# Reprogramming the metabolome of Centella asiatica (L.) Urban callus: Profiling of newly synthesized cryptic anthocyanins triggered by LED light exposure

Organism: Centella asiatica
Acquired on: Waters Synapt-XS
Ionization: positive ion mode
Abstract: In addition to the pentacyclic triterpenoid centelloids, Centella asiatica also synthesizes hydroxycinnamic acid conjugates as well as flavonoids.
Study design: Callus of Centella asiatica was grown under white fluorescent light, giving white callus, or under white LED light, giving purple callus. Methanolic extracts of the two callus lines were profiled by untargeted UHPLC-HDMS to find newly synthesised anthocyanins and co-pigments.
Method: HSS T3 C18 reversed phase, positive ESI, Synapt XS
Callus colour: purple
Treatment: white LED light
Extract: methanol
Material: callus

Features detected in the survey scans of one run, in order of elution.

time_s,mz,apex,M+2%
47,634.698,2.7e2,-
47,337.010,2.3e2,-
47,298.832,4.4e2,-
48,198.892,2.5e2,-
48,208.988,7.5e2,-
48,296.943,4.3e2,-
48,350.031,2.6e2,-
48,360.948,2.5e2,-
48,342.972,6.3e2,-
48,176.907,4.9e2,-
48,494.889,4.6e2,-
48,322.992,3.5e2,-
48,446.790,3.5e2,-
48,336.975,2.5e2,-
48,216.151,2.4e2,-
48,478.913,2.3e2,-
49,305.011,3.0e2,-
49,312.852,2.8e2,-
49,299.013,2.4e2,-
49,130.059,7.6e2,-
49,309.082,7.4e2,-
49,173.104,2.5e2,-
49,651.293,5.7e2,-
49,279.068,4.1e2,-
49,815.047,2.7e2,-
49,652.283,7.0e2,-
49,679.120,6.8e2,-
49,624.279,4.4e2,-
49,609.295,2.6e2,-
49,617.111,2.3e2,-
49,550.277,2.3e2,-
50,166.066,5.1e2,-
50,340.147,2.2e2,-
50,229.147,7.1e2,-
50,266.144,4.5e2,-
50,270.129,3.0e2,-
50,279.112,2.4e2,-
50,174.090,5.7e2,-
50,346.037,4.4e2,-
50,284.098,3.3e2,-
50,276.139,3.0e2,-
50,293.085,3.6e2,-
50,198.110,3.2e2,-
51,261.055,6.4e2,-
51,145.060,3.2e2,-
51,255.115,2.9e2,-
51,235.111,2.2e2,-
51,444.207,7.4e2,-
51,253.089,5.8e2,-
51,307.125,5.4e2,-
51,235.106,3.7e2,-
51,241.088,3.5e2,-
51,414.194,3.1e2,-
51,247.100,6.1e2,-
51,388.209,5.8e2,-
51,163.071,5.6e2,-
51,223.077,4.5e2,-
51,229.086,3.9e2,-
51,487.203,3.5e2,-
51,268.105,2.7e2,-
51,489.227,2.2e2,-
51,423.124,3.8e2,-
51,168.076,2.8e2,-
52,687.224,6.2e2,-
52,347.117,2.3e2,-
52,649.263,2.2e2,-
52,684.318,3.1e2,-
52,689.252,3.0e2,-
52,310.134,2.5e2,-
52,545.180,6.2e2,-
52,476.230,5.6e2,-
52,684.306,4.2e2,-
52,723.238,3.0e2,-
52,652.273,2.4e2,-
52,267.131,4.3e2,-
52,388.213,5.8e2,-
52,220.100,4.4e2,-
52,267.127,2.6e2,-
52,244.148,2.6e2,-
52,492.219,2.4e2,-
53,348.097,6.1e2,-
53,702.307,2.5e2,-
53,239.118,2.4e2,-
53,337.185,6.8e2,-
53,373.201,6.0e2,-
53,188.142,3.2e2,-
53,783.277,2.9e2,-
53,273.175,2.9e2,-
53,330.120,2.4e2,-
53,1065.393,2.2e2,-
53,261.069,6.7e2,-
53,286.172,6.2e2,-
53,168.078,4.4e2,-
53,418.187,3.6e2,-
53,276.068,3.5e2,-
53,417.188,3.4e2,-
53,224.129,2.7e2,-
53,385.112,2.3e2,-
53,723.250,6.2e2,-
53,343.151,6.1e2,-
53,189.149,4.4e2,-
53,220.105,4.1e2,-
53,404.207,3.2e2,-
53,702.330,2.7e2,-
53,278.124,2.4e2,-
53,325.186,2.2e2,-
54,262.071,3.8e2,-
54,388.208,3.5e2,-
54,287.151,3.2e2,-
54,296.143,2.3e2,-
54,282.141,7.6e2,-
54,244.098,6.4e2,-
54,362.182,5.4e2,-
54,276.141,3.7e2,-
54,287.159,3.4e2,-
54,228.160,3.1e2,-
54,353.096,4.0e2,-
54,276.137,3.1e2,-
54,264.074,2.9e2,-
54,425.210,2.7e2,-
54,455.049,2.2e2,-
54,205.135,5.0e2,-
54,482.066,4.9e2,-
54,317.122,4.6e2,-
54,152.069,3.0e2,-
54,282.086,2.5e2,-
54,272.138,2.2e2,-
54,220.135,5.2e2,-
54,337.114,4.4e2,-
54,349.162,3.8e2,-
54,242.106,3.1e2,-
54,385.118,2.8e2,-
54,455.181,2.2e2,-
55,275.155,5.3e2,-
55,263.106,4.0e2,-
55,476.219,3.8e2,-
55,247.063,3.4e2,-
55,418.249,2.9e2,-
55,321.084,6.6e2,-
55,231.122,5.7e2,-
55,436.174,4.6e2,-
55,355.236,4.4e2,-
55,280.159,3.7e2,-
55,423.122,3.3e2,-
55,328.182,3.3e2,-
55,469.121,3.2e2,-
55,359.182,2.8e2,-
55,209.072,2.5e2,-
55,201.139,2.4e2,-
55,492.145,2.2e2,-
55,201.067,6.5e2,-
55,258.128,6.4e2,-
55,216.110,5.0e2,-
55,610.234,3.8e2,-
55,118.094,3.1e2,-
55,245.134,3.0e2,-
55,426.194,2.9e2,-
55,212.117,2.8e2,-
55,247.152,2.8e2,-
55,244.146,2.7e2,-
55,210.081,2.3e2,-
55,302.154,2.3e2,-
55,406.172,2.2e2,-
55,451.139,2.2e2,-
55,594.222,2.2e2,-
55,194.135,6.8e2,-
55,256.148,5.8e2,-
55,318.153,5.2e2,-
55,252.127,4.5e2,-
55,304.136,4.4e2,-
55,449.190,4.2e2,-
55,196.113,4.2e2,-
55,231.164,4.1e2,-
55,343.198,3.6e2,-
55,446.189,3.5e2,-
55,343.184,3.5e2,-
55,225.142,3.2e2,-
55,215.034,3.2e2,-
55,338.199,3.1e2,-
55,300.141,3.0e2,-
55,464.209,2.9e2,-
55,393.215,2.5e2,-
55,283.163,2.5e2,-
56,492.214,6.5e2,-
56,204.150,6.4e2,-
56,192.048,5.3e2,-
56,259.112,4.7e2,-
56,147.054,4.4e2,-
56,270.176,4.0e2,-
56,364.190,3.8e2,-
56,172.074,3.6e2,-
56,213.140,3.5e2,-
56,622.300,3.5e2,-
56,230.130,3.2e2,-
56,170.094,3.2e2,-
56,380.217,2.7e2,-
56,223.126,2.3e2,-
56,162.071,7.4e2,-
56,209.145,5.2e2,-
56,271.091,4.6e2,-
56,224.151,3.1e2,-
56,195.128,7.6e2,-
56,611.110,4.3e2,-
56,380.221,4.2e2,-
56,393.110,4.1e2,-
57,247.079,4.9e2,-
57,213.083,2.2e2,-
57,371.267,3.8e2,-
57,189.172,3.1e2,-
57,188.192,2.6e2,-
58,158.106,4.2e2,-
58,176.132,3.7e2,-
58,233.130,3.1e2,-
58,289.111,2.6e2,-
59,271.089,2.6e2,-
59,462.212,2.7e2,-
59,707.269,2.4e2,-
59,462.233,2.2e2,-
59,231.012,2.8e2,-
59,490.207,3.6e2,-
59,158.102,3.4e2,-
59,280.117,2.9e2,-
59,433.206,2.8e2,-
59,319.066,2.6e2,-
59,466.090,2.6e2,-
59,189.174,2.5e2,-
60,461.243,4.2e2,-
60,484.064,2.7e2,-
60,475.255,2.3e2,-
60,367.134,2.3e2,-
60,517.049,5.6e2,-
60,247.075,3.8e2,-
60,384.112,5.2e2,-
60,247.085,2.5e2,-
60,308.112,2.2e2,-
61,723.237,2.6e2,-
61,442.172,4.4e2,-
61,490.214,4.0e2,-
61,723.264,4.0e2,25
61,284.121,3.3e2,-
61,362.193,2.4e2,-
61,824.214,2.4e2,-
62,522.240,3.5e2,-
62,418.183,2.4e2,-
62,723.252,4.1e2,-
62,261.056,3.4e2,-
62,707.283,3.2e2,-
62,707.263,2.8e2,-
62,354.127,3.0e2,-
62,544.182,2.4e2,-
63,448.201,6.7e2,-
63,461.237,3.0e2,-
63,189.175,2.4e2,-
63,273.099,2.7e2,-
63,163.072,2.6e2,-
63,524.249,2.2e2,-
63,260.075,5.4e2,-
63,343.145,2.6e2,-
63,351.094,4.3e2,-
63,156.089,6.2e2,-
63,184.087,2.9e2,-
63,723.237,2.2e2,-
64,201.103,2.5e2,-
64,362.127,3.4e2,-
64,354.136,2.7e2,-
64,385.112,2.4e2,-
65,180.101,3.8e2,-
65,158.106,2.5e2,-
65,462.221,2.8e2,-
65,174.091,4.5e2,-
65,384.110,4.5e2,-
66,258.129,2.2e2,-
66,261.057,2.7e2,-
66,354.127,2.3e2,-
66,148.070,2.5e2,-
66,247.073,2.4e2,-
67,343.149,3.6e2,-
67,442.169,3.0e2,-
67,184.083,2.6e2,-
67,462.214,2.2e2,-
68,351.098,4.2e2,-
68,289.115,2.8e2,-
68,203.167,2.4e2,-
68,362.124,2.3e2,-
68,184.088,2.5e2,-
69,203.067,4.4e2,-
69,522.250,2.4e2,-
69,261.055,2.6e2,-
70,146.104,3.5e2,-
70,273.103,2.4e2,-
70,351.094,3.3e2,-
70,354.134,2.8e2,-
70,384.111,2.6e2,-
71,305.055,5.9e2,-
71,343.153,2.5e2,-
71,490.207,2.4e2,-
71,281.086,2.2e2,-
71,198.113,2.2e2,-
71,305.046,4.9e2,-
71,289.118,2.4e2,-
72,348.098,4.5e2,-
72,261.058,2.6e2,-
72,354.319,2.2e2,-
72,171.162,3.0e2,-
72,281.092,2.2e2,-
73,543.176,6.2e2,-
73,219.150,2.2e2,-
73,321.085,3.3e2,-
73,321.079,3.2e2,-
73,192.047,2.3e2,-
73,201.068,3.3e2,-
73,366.137,3.1e2,-
74,209.071,2.8e2,-
74,462.221,2.7e2,-
74,664.168,4.9e2,-
74,332.583,3.4e2,-
75,286.169,3.1e2,-
75,287.156,2.3e2,-
75,384.184,3.8e2,-
75,384.178,4.9e2,-
75,260.145,2.5e2,-
75,231.070,2.4e2,-
75,252.073,7.1e2,-
75,169.049,5.4e2,-
75,224.151,4.8e2,-
75,188.117,3.9e2,-
75,172.074,3.9e2,-
76,492.214,5.7e2,-
76,231.116,4.7e2,-
76,210.076,3.8e2,-
76,304.136,2.9e2,-
76,366.128,2.5e2,-
76,258.129,5.7e2,-
76,256.148,5.1e2,-
76,390.203,5.1e2,-
76,454.181,4.9e2,-
76,288.136,4.5e2,-
76,250.058,4.3e2,-
76,362.176,3.0e2,-
76,280.161,3.0e2,-
76,446.181,2.7e2,-
76,343.191,2.7e2,-
76,373.205,2.7e2,-
76,283.163,2.6e2,-
76,449.181,2.6e2,-
76,417.186,2.6e2,-
76,686.314,2.5e2,-
76,102.044,2.5e2,-
76,346.073,2.5e2,-
76,270.176,6.6e2,-
76,123.052,4.2e2,-
76,204.149,4.0e2,-
76,362.113,4.0e2,-
76,212.114,3.0e2,-
76,131.024,2.9e2,-
76,220.099,2.4e2,-
76,217.133,2.3e2,-
76,566.247,2.2e2,-
76,231.158,2.2e2,-
76,355.232,7.0e2,-
76,136.084,6.8e2,-
76,426.191,4.7e2,-
76,224.111,3.9e2,-
76,472.184,3.8e2,-
76,219.151,3.6e2,-
76,245.136,3.2e2,-
76,433.224,3.1e2,-
76,374.134,2.8e2,-
76,215.033,2.8e2,-
76,228.114,2.3e2,-
76,391.204,2.2e2,-
76,486.189,2.1e2,-
76,432.230,7.7e2,-
76,223.125,4.2e2,-
76,213.141,3.4e2,-
76,393.218,3.3e2,-
76,420.223,2.4e2,-
76,338.167,2.3e2,-
76,552.256,2.3e2,-
76,552.280,2.3e2,-
77,490.195,6.1e2,-
77,467.115,4.5e2,-
77,288.131,3.5e2,-
77,304.170,3.3e2,-
77,440.202,4.5e2,-
77,442.169,2.7e2,-
77,415.224,2.3e2,-
77,493.285,2.2e2,-
77,318.131,3.5e2,-
77,297.074,2.6e2,-
77,446.189,2.6e2,-
78,427.208,6.3e2,-
78,194.099,4.2e2,-
78,219.041,3.2e2,-
78,444.181,2.3e2,-
78,428.215,5.3e2,-
78,436.203,4.8e2,-
78,228.091,4.7e2,-
78,209.116,4.6e2,-
78,439.219,3.8e2,-
